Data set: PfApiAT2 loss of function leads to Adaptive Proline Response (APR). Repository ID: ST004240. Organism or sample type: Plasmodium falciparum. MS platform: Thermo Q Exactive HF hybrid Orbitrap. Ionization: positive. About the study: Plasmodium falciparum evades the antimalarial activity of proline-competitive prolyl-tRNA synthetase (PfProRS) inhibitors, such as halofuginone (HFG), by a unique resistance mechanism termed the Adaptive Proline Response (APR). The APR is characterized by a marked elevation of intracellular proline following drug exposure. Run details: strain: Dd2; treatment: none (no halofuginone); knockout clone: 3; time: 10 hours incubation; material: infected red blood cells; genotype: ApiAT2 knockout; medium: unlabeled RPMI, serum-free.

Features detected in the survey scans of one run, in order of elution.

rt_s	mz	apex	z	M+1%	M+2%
124	129.091	3.3e5	-	-	-
124	452.394	3.2e5	-	-	-
124	152.070	3.2e5	-	-	-
124	229.193	3.2e5	-	-	-
124	424.326	3.0e5	-	-	-
124	155.047	2.9e5	-	-	-
124	207.138	2.8e5	-	-	-
124	502.373	2.7e5	-	-	-
124	464.181	2.5e5	-	-	-
124	313.118	2.5e5	-	-	-
124	83.086	2.5e5	-	-	-
124	198.185	2.8e6	-	-	-
124	181.026	2.3e6	-	-	-
124	372.346	2.0e6	1	22	-
124	197.153	1.8e6	1	12	-
124	333.144	1.7e6	1	20	-
124	163.133	1.6e6	1	12	17
124	212.164	1.4e6	1	14	-
124	147.931	1.4e6	-	-	-
124	254.211	1.4e6	1	15	-
124	109.101	1.3e6	-	-	-
124	179.143	1.3e6	-	-	-
124	488.358	1.0e6	1	35	-
124	240.195	1.0e6	1	16	-
124	172.133	9.4e5	-	-	-
124	198.052	8.4e5	-	-	-
124	188.957	8.1e5	-	-	-
124	361.139	8.0e5	1	23	-
124	438.378	7.9e5	1	26	-
124	198.076	7.8e5	-	-	-
124	190.957	7.7e5	-	-	-
124	532.384	7.7e5	1	34	-
124	184.133	7.5e5	-	-	-
124	95.086	7.4e5	-	-	-
124	424.362	7.0e5	1	28	-
124	101.060	6.6e5	-	-	-
124	186.149	6.4e5	-	-	-
124	482.405	6.4e5	-	-	-
124	172.169	6.0e5	-	-	-
124	119.086	5.4e5	-	-	-
124	377.044	5.3e5	-	-	-
124	97.065	5.3e5	-	-	-
124	384.310	5.2e5	-	-	-
124	294.242	5.1e5	-	-	-
124	391.149	4.8e5	-	-	-
124	151.112	4.7e5	-	-	-
124	533.280	4.4e5	1	48	-
124	123.117	4.2e5	-	-	-
124	107.086	4.1e5	-	-	-
124	81.070	4.0e5	-	-	-
124	377.170	3.9e5	-	-	-
124	678.362	3.8e5	-	-	-
124	272.221	3.6e5	-	-	-
124	450.201	3.5e5	-	-	-
124	496.420	3.5e5	-	-	-
124	208.169	3.3e5	-	-	-
124	163.148	3.0e5	-	-	-
124	752.398	2.9e5	-	-	-
124	232.190	2.9e5	-	-	-
124	238.216	2.8e5	-	-	-
124	173.165	2.7e5	-	-	-
124	149.931	1.3e6	-	-	-
124	468.389	7.1e5	-	-	-
124	209.117	6.7e5	-	-	-
124	397.382	5.3e5	1	33	-
124	401.341	5.0e5	1	35	-
124	353.047	4.7e5	-	-	-
124	151.148	4.6e5	-	-	-
124	147.117	4.5e5	-	-	-
124	576.410	3.3e5	-	-	-
124	135.117	3.1e5	-	-	-
124	546.400	2.7e5	-	-	-
124	493.258	2.7e5	-	-	-
124	603.535	2.2e6	1	41	-
124	601.519	1.9e6	1	41	-
124	300.289	1.6e6	1	20	-
124	599.503	1.2e6	1	42	-
124	198.149	7.5e5	-	-	-
124	575.503	7.0e5	1	40	-
124	385.346	6.4e5	1	27	-
124	230.175	4.8e5	-	-	-
124	512.415	4.7e5	-	-	-
124	181.159	4.5e5	-	-	-
124	625.518	4.4e5	1	52	-
124	107.070	4.0e5	-	-	-
124	597.488	3.3e5	1	57	-
124	573.487	3.1e5	-	-	-
124	682.560	3.0e5	-	-	-
124	210.185	2.9e5	-	-	-
124	245.138	2.9e5	-	-	-
124	401.159	2.9e5	-	-	-
124	135.080	2.9e5	-	-	-
124	85.065	2.8e5	-	-	-
124	314.305	2.7e5	-	-	-
124	270.242	2.7e5	-	-	-
125	216.195	2.8e6	1	15	-
125	207.159	1.0e6	-	-	-
125	251.164	7.2e5	-	-	-
125	227.212	6.1e5	1	23	-
125	700.571	4.8e5	1	52	-
125	337.273	4.5e5	-	-	-
125	370.354	4.5e5	-	-	-
125	229.143	4.0e5	-	-	-
125	149.132	3.0e5	-	-	-
125	73.065	3.0e5	-	-	-
125	89.060	2.5e5	-	-	-
125	130.159	1.9e6	-	-	-
125	313.273	1.4e6	1	22	-
125	284.331	1.2e6	-	-	-
125	230.140	1.1e6	1	19	-
125	211.133	9.2e5	-	-	-
125	118.065	9.1e5	-	-	-
125	170.117	4.6e5	-	-	-
125	83.060	3.9e5	-	-	-
125	217.107	3.7e5	-	-	-
125	728.168	3.5e5	-	-	-
125	550.628	3.2e5	-	-	-
125	186.212	3.2e5	-	-	-
125	199.169	2.7e5	-	-	-
125	184.073	2.5e5	-	-	-
125	577.519	8.2e5	1	45	-
125	186.229	3.3e5	-	-	-
125	366.372	3.0e5	-	-	-
125	97.029	2.7e5	-	-	-
125	605.549	3.5e5	1	48	-
126	166.097	2.9e5	-	-	-
126	214.079	2.7e5	-	-	-
126	339.288	2.5e6	1	22	-
126	504.323	2.1e6	-	-	-
126	638.571	1.9e6	1	42	-
126	612.555	1.7e6	1	37	7
126	74.096	1.5e6	-	-	-
126	636.555	1.3e6	1	42	-
126	675.674	1.0e6	1	46	-
126	340.348	9.5e5	-	-	-
126	640.587	9.0e5	1	50	-
126	487.297	8.3e5	1	33	-
126	634.539	8.1e5	1	38	-
126	660.555	7.1e5	1	48	-
126	341.304	6.4e5	1	31	-
126	610.539	5.2e5	1	45	-
126	616.175	4.7e5	-	-	-
126	637.304	4.2e5	1	40	-
126	760.583	4.2e5	1	46	-
126	663.453	3.7e5	-	-	-
126	662.571	3.7e5	1	33	-
126	104.107	3.7e5	-	-	-
126	632.523	3.3e5	-	-	-
126	186.212	3.2e5	-	-	-
126	654.331	3.0e5	-	-	-
126	658.539	2.9e5	-	-	-
126	686.570	2.8e5	1	27	-
126	334.293	4.9e5	-	-	-
126	147.076	2.8e5	-	-	-
126	285.334	2.5e5	-	-	-
126	321.314	2.5e5	-	-	-
127	74.096	7.2e5	-	-	-
127	146.081	2.9e5	-	-	-
128	227.033	2.7e5	-	-	-
128	130.159	1.7e6	-	-	-
128	80.948	3.8e5	-	-	-
129	188.228	5.4e5	-	-	-
129	338.050	4.4e5	-	-	-
130	80.948	3.8e5	-	-	-
130	211.063	5.0e5	1	10	-
130	203.220	4.4e5	-	-	-
131	334.327	3.9e5	-	-	-
132	74.096	9.1e5	-	-	-
132	164.092	2.6e5	-	-	-
133	130.159	1.2e6	-	-	-
133	340.046	4.2e5	-	-	-
133	446.053	3.6e5	-	-	-
133	616.175	3.0e5	-	-	-
133	186.232	2.9e5	-	-	-
133	444.056	2.7e5	-	-	-
133	663.453	2.6e5	-	-	-
133	462.349	2.4e5	-	-	-
135	130.159	8.9e5	-	-	-
137	74.096	1.4e6	1	5	-
137	130.159	8.3e5	-	-	-
142	487.297	1.8e6	-	-	-
142	675.674	4.4e5	1	52	12
142	272.222	2.4e5	-	-	-
142	532.355	9.3e5	-	-	-
142	488.300	5.5e5	1	22	-
143	533.358	3.2e5	-	-	-
143	354.336	3.9e5	-	-	-
143	336.326	8.0e5	1	25	-
143	158.154	4.0e5	1	12	-
144	352.320	3.7e5	-	-	-
144	244.081	3.0e5	-	-	-
145	256.227	6.9e5	1	19	-
145	315.133	5.3e5	1	18	-
145	254.211	2.6e5	-	-	-
146	273.253	2.8e5	1	19	-
146	211.169	2.5e6	1	15	-
146	193.159	2.0e6	1	16	-
146	175.148	1.1e6	1	15	-
146	250.177	6.5e5	-	-	-
146	240.195	2.7e5	-	-	-
146	328.320	4.1e5	1	20	-
146	95.086	2.9e5	-	-	-
146	144.982	2.6e5	-	-	-
146	372.346	4.7e5	1	26	-
146	161.132	3.9e5	1	15	-
146	300.289	3.1e5	1	19	-
147	197.154	8.4e5	1	14	-
147	179.143	7.1e5	1	12	-
147	200.164	1.1e6	1	13	-
148	207.159	1.2e6	1	11	-
148	73.065	3.2e5	-	-	-
148	301.118	1.7e6	1	17	-
148	212.164	7.8e5	1	15	-
148	333.144	6.5e5	-	-	-
149	230.175	2.7e5	-	-	-
149	186.149	4.6e5	1	9	-
150	242.211	4.9e5	1	17	-
151	265.003	1.4e6	-	-	-
151	198.149	4.6e5	1	14	-
151	212.092	3.6e5	-	-	-
151	488.358	2.5e5	-	-	-
153	102.091	3.3e5	-	-	-
153	155.106	8.1e5	1	9	-
154	130.159	8.7e5	-	-	-
154	172.133	1.6e6	1	10	-
154	109.101	4.1e5	-	-	-
155	669.179	2.4e5	1	45	-
155	616.175	7.0e5	-	-	-
155	650.136	3.4e5	-	-	-
156	651.142	2.4e5	1	34	27
156	617.178	2.9e5	-	-	-
158	361.139	6.7e5	-	-	-
158	570.171	3.5e5	1	43	-
159	108.081	6.2e5	-	-	-
159	217.199	2.5e5	-	-	-
160	130.159	7.9e5	-	-	-
160	216.195	2.0e6	-	-	-
162	170.117	5.6e5	-	-	-
163	631.194	4.1e5	-	-	-
163	130.159	7.7e5	-	-	-
164	74.096	9.4e5	-	-	-
165	251.185	7.1e5	-	-	-
165	113.035	5.2e5	-	-	-
165	683.194	3.4e5	-	-	-
165	630.191	1.0e6	-	-	-
165	130.159	9.0e5	-	-	-
165	108.081	8.3e5	-	-	-
165	179.128	2.7e5	-	-	-
166	74.096	7.4e5	-	-	-
166	123.081	4.5e5	-	-	-
166	130.159	8.4e5	-	-	-
166	113.035	5.8e5	-	-	-
167	127.050	8.8e5	-	-	-
167	458.180	2.6e5	-	-	-
168	113.035	6.9e5	-	-	-
169	130.159	1.0e6	-	-	-
169	127.050	1.4e6	-	-	-
169	108.081	8.4e5	-	-	-
169	113.035	8.2e5	-	-	-
169	193.143	3.9e5	-	-	-
169	188.228	2.8e5	-	-	-
170	74.096	7.8e5	-	-	-
170	108.081	9.1e5	1	8	-
170	267.097	5.1e5	1	12	-
170	120.045	3.6e5	-	-	-
170	192.051	3.2e5	-	-	-
171	108.081	8.4e5	-	-	-
171	74.096	7.2e5	-	-	-
171	666.131	3.2e5	-	-	-
172	74.351	3.1e5	-	-	-
172	72.460	2.9e5	-	-	-
172	74.463	2.8e5	-	-	-
173	697.209	1.2e6	1	38	27
173	674.133	1.1e6	1	42	-
173	616.228	4.9e5	-	-	-
173	669.238	2.4e5	-	-	-
173	667.184	2.3e6	-	-	-
173	74.463	5.5e5	-	-	-
173	650.158	6.0e5	-	-	-
174	118.065	5.5e5	-	-	-
174	668.187	9.9e5	-	-	-
174	74.351	5.2e5	-	-	-
175	74.463	5.5e5	-	-	-
176	74.352	1.5e6	-	-	-
176	616.134	7.0e5	-	-	-
177	74.096	3.2e5	-	-	-
178	74.463	5.1e5	-	-	-
178	657.202	6.6e5	1	37	-
179	74.352	1.5e6	-	-	-
179	655.153	1.3e6	1	25	-
179	651.143	2.0e6	-	-	-
179	617.137	2.4e5	-	-	-
180	74.463	5.7e5	-	-	-
180	700.136	3.6e5	-	-	-
180	648.166	2.5e5	-	-	-
180	154.042	2.5e5	-	-	-
180	649.172	2.4e5	-	-	-
181	74.463	5.3e5	-	-	-
181	684.141	3.5e5	-	-	-
181	665.168	4.0e5	-	-	-
181	74.096	3.4e5	-	-	-
182	74.096	2.8e5	-	-	-
182	74.463	5.3e5	-	-	-
183	74.096	3.0e5	-	-	-
183	108.081	4.0e5	-	-	-
183	690.107	3.3e5	-	-	-
185	616.156	1.0e6	-	-	-
186	74.352	1.5e6	-	-	-
186	72.460	4.0e5	-	-	-
186	669.156	8.4e5	-	-	-
186	74.463	5.2e5	-	-	-
186	74.574	4.3e5	-	-	-
186	611.249	3.2e5	1	37	-
187	163.133	1.0e6	-	-	-
187	74.096	3.9e5	-	-	-
187	108.081	5.8e5	-	-	-
188	74.352	1.4e6	-	-	-
188	108.081	6.9e5	-	-	-
189	668.146	1.4e6	-	-	-
190	74.463	5.0e5	-	-	-
190	72.460	3.8e5	-	-	-
190	74.574	3.7e5	-	-	-
190	670.149	3.5e5	-	-	-
190	74.096	4.7e5	-	-	-
190	687.170	2.4e5	-	-	-
191	113.035	6.8e5	-	-	-
191	74.463	4.1e5	-	-	-
191	616.217	3.1e5	-	-	-
192	74.096	4.5e5	-	-	-
192	108.081	9.0e5	-	-	-
193	676.131	3.5e5	-	-	-
193	74.096	5.0e5	-	-	-
194	703.139	4.9e5	1	46	-
194	186.213	2.4e5	-	-	-
194	667.139	1.2e6	-	-	-
194	650.135	6.7e5	-	-	-
194	669.134	2.8e5	-	-	-
194	670.145	2.6e5	-	-	-
194	72.460	2.5e5	-	-	-
195	192.051	4.5e5	-	-	-
195	699.207	3.1e5	-	-	-
195	705.136	2.9e5	-	-	-
195	631.161	4.2e5	-	-	-
195	666.131	5.6e5	-	-	-
195	686.113	2.8e5	-	-	-
197	355.063	1.8e6	-	-	-
197	108.081	1.2e6	-	-	-
198	74.096	7.0e5	1	7	-
199	130.159	9.8e5	-	-	-
199	220.118	7.9e5	-	-	-
199	186.230	3.0e5	-	-	-
199	108.081	1.3e6	-	-	-
200	186.213	3.3e5	-	-	-
200	356.066	3.9e5	1	18	-
201	245.076	4.7e5	-	-	-
201	74.352	3.2e5	-	-	-
201	74.096	6.4e5	-	-	-
202	212.164	9.3e5	-	-	-
202	100.076	2.4e5	-	-	-
203	108.081	1.4e6	-	-	-
203	186.231	2.8e5	-	-	-
203	186.214	3.3e5	-	-	-
203	347.123	1.1e6	1	21	-
203	152.070	2.7e5	-	-	-
204	130.159	1.0e6	-	-	-
205	123.081	3.7e5	-	-	-
205	130.159	1.1e6	-	-	-
205	186.214	4.1e5	-	-	-
206	108.081	1.7e6	-	-	-
207	108.081	1.6e6	-	-	-
207	123.081	4.5e5	-	-	-
207	669.151	3.1e5	-	-	-
207	670.145	2.9e5	1	30	-
207	114.092	1.4e6	-	-	-
208	74.096	7.1e5	-	-	-
208	114.092	1.7e6	-	-	-
209	130.159	1.1e6	-	-	-
209	74.096	6.5e5	-	-	-
209	144.065	6.0e5	-	-	-
209	108.081	1.7e6	-	-	-
210	186.213	3.9e5	-	-	-
210	170.081	2.7e5	-	-	-
211	685.173	1.2e6	1	42	31
211	632.170	2.4e6	1	42	11
211	208.064	1.4e6	-	-	-
212	74.096	6.5e5	-	-	-
212	80.948	2.6e5	-	-	-
212	114.092	2.1e6	-	-	-
212	108.081	1.8e6	-	-	-
214	80.049	7.9e5	-	-	-
214	186.230	3.5e5	-	-	-
215	186.228	3.1e5	-	-	-
215	250.987	1.9e6	-	-	-
216	186.213	4.0e5	-	-	-
217	74.096	6.9e5	-	-	-
218	186.230	3.8e5	-	-	-
218	124.087	1.9e6	-	-	-
218	274.176	3.0e5	-	-	-
219	187.218	2.6e5	-	-	-
219	186.218	8.9e5	-	-	-
